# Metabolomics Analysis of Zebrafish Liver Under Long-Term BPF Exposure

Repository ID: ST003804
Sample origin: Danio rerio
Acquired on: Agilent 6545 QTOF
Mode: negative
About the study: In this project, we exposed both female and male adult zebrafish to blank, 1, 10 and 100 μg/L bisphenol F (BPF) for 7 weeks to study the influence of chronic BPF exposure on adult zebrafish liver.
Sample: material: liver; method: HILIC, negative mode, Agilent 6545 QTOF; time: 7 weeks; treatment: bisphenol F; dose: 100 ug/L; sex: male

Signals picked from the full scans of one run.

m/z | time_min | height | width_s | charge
143.1 | 5.60 | 3.9e2 | 65 | -
115.1 | 5.62 | 3.7e2 | 11 | -
245.0 | 5.63 | 1.6e4 | 8 | 1
119.0 | 5.63 | 6.2e3 | 26 | -
220.0 | 5.63 | 6.9e2 | 15 | -
107.0 | 5.63 | 4.0e2 | 19 | -
215.0 | 5.65 | 5.5e3 | 23 | 1
367.1 | 5.65 | 4.9e3 | 9 | 1
463.1 | 5.65 | 8.1e2 | 12 | -
101.0 | 5.67 | 2.4e3 | 24 | -
143.0 | 5.67 | 1.8e3 | 24 | -
366.1 | 5.67 | 1.0e3 | 10 | -
131.0 | 5.67 | 8.3e2 | 22 | -
473.2 | 5.67 | 4.4e2 | 21 | -
360.0 | 5.67 | 3.8e2 | 11 | -
283.0 | 5.68 | 1.0e3 | 21 | -
245.1 | 5.68 | 6.4e2 | 10 | -
361.0 | 5.70 | 1.1e3 | 22 | -
784.2 | 5.70 | 1.0e3 | 9 | -
149.0 | 5.70 | 8.5e2 | 22 | -
87.0 | 5.70 | 7.0e2 | 25 | -
311.2 | 5.70 | 3.7e2 | 18 | -
195.1 | 5.72 | 4.9e3 | 9 | 1
242.1 | 5.72 | 6.2e2 | 25 | -
560.9 | 5.72 | 3.9e2 | 67 | -
201.0 | 5.73 | 4.2e2 | 21 | -
360.1 | 5.75 | 8.9e2 | 17 | -
130.0 | 5.75 | 4.8e2 | 20 | -
157.1 | 5.75 | 3.9e2 | 17 | -
116.9 | 5.77 | 1.5e3 | 61 | -
190.0 | 5.78 | 5.5e2 | 22 | -
83.0 | 5.82 | 8.1e2 | 47 | -
128.0 | 5.83 | 5.8e2 | 11 | -
165.0 | 5.85 | 2.0e3 | 10 | -
118.0 | 5.85 | 7.4e2 | 10 | -
160.1 | 5.85 | 6.1e2 | 8 | -
169.1 | 5.85 | 4.5e2 | 18 | -
141.0 | 5.85 | 3.8e2 | 5 | -
349.2 | 5.87 | 7.6e2 | 19 | -
123.9 | 5.87 | 3.6e2 | 6 | -
179.1 | 5.88 | 2.0e4 | 21 | 1
89.0 | 5.88 | 1.2e4 | 23 | -
359.1 | 5.88 | 6.0e3 | 20 | 1
161.0 | 5.88 | 3.3e3 | 24 | -
113.0 | 5.88 | 3.0e3 | 23 | -
71.0 | 5.88 | 2.8e3 | 24 | -
225.1 | 5.88 | 5.6e2 | 22 | -
298.1 | 5.90 | 1.3e4 | 4 | 1
547.2 | 5.90 | 1.3e3 | 6 | -
146.0 | 5.90 | 1.1e3 | 8 | -
308.1 | 5.90 | 7.9e2 | 7 | -
104.0 | 5.92 | 2.5e3 | 41 | -
85.0 | 5.92 | 5.0e2 | 21 | -
283.3 | 5.92 | 4.8e2 | 507 | -
118.1 | 5.93 | 1.3e4 | 6 | 1
383.1 | 5.93 | 5.0e2 | 8 | -
74.0 | 5.93 | 3.6e2 | 6 | -
304.1 | 5.95 | 1.3e4 | 6 | 1
749.1 | 6.00 | 5.2e2 | 13 | -
124.0 | 6.03 | 2.8e5 | 6 | 1
320.1 | 6.03 | 4.7e2 | 7 | -
130.1 | 6.05 | 3.3e3 | 8 | -
499.1 | 6.05 | 1.1e3 | 14 | -
168.0 | 6.05 | 5.4e2 | 7 | -
249.0 | 6.06 | 1.9e4 | 9 | 1
88.0 | 6.06 | 6.5e3 | 8 | -
80.0 | 6.06 | 6.5e3 | 11 | 1
624.1 | 6.06 | 6.9e2 | 14 | -
874.1 | 6.08 | 6.0e2 | 13 | -
999.1 | 6.10 | 4.1e2 | 12 | -
195.0 | 6.11 | 1.1e3 | 7 | -
171.0 | 6.16 | 1.0e3 | 9 | -
318.1 | 6.18 | 1.6e3 | 8 | -
121.0 | 6.20 | 3.8e2 | 11 | -
279.1 | 6.25 | 1.1e3 | 8 | -
298.0 | 6.26 | 2.6e3 | 9 | 1
255.2 | 6.26 | 7.7e2 | 451 | -
271.0 | 6.26 | 7.0e2 | 7 | -
376.0 | 6.26 | 3.6e2 | 4 | -
195.1 | 6.30 | 3.3e3 | 10 | -
194.9 | 6.30 | 1.1e3 | 25 | -
403.6 | 6.30 | 1.0e3 | 7 | -
173.0 | 6.31 | 2.8e3 | 10 | -
808.1 | 6.31 | 1.6e3 | 8 | 1
116.9 | 6.31 | 9.1e2 | 24 | -
165.0 | 6.31 | 4.2e2 | 21 | -
231.1 | 6.33 | 7.3e2 | 9 | -
155.0 | 6.33 | 4.8e2 | 20 | -
328.0 | 6.33 | 4.5e2 | 6 | -
154.1 | 6.36 | 5.6e3 | 17 | 1
293.2 | 6.36 | 4.3e2 | 24 | -
319.0 | 6.38 | 1.5e3 | 12 | -
300.1 | 6.40 | 6.4e2 | 8 | -
167.0 | 6.40 | 4.2e2 | 10 | -
145.1 | 6.41 | 2.6e4 | 8 | 1
127.1 | 6.41 | 9.6e2 | 7 | -
313.1 | 6.41 | 9.4e2 | 7 | -
291.1 | 6.43 | 1.3e3 | 7 | -
205.0 | 6.43 | 5.7e2 | 10 | -
105.9 | 6.43 | 4.6e2 | 43 | -
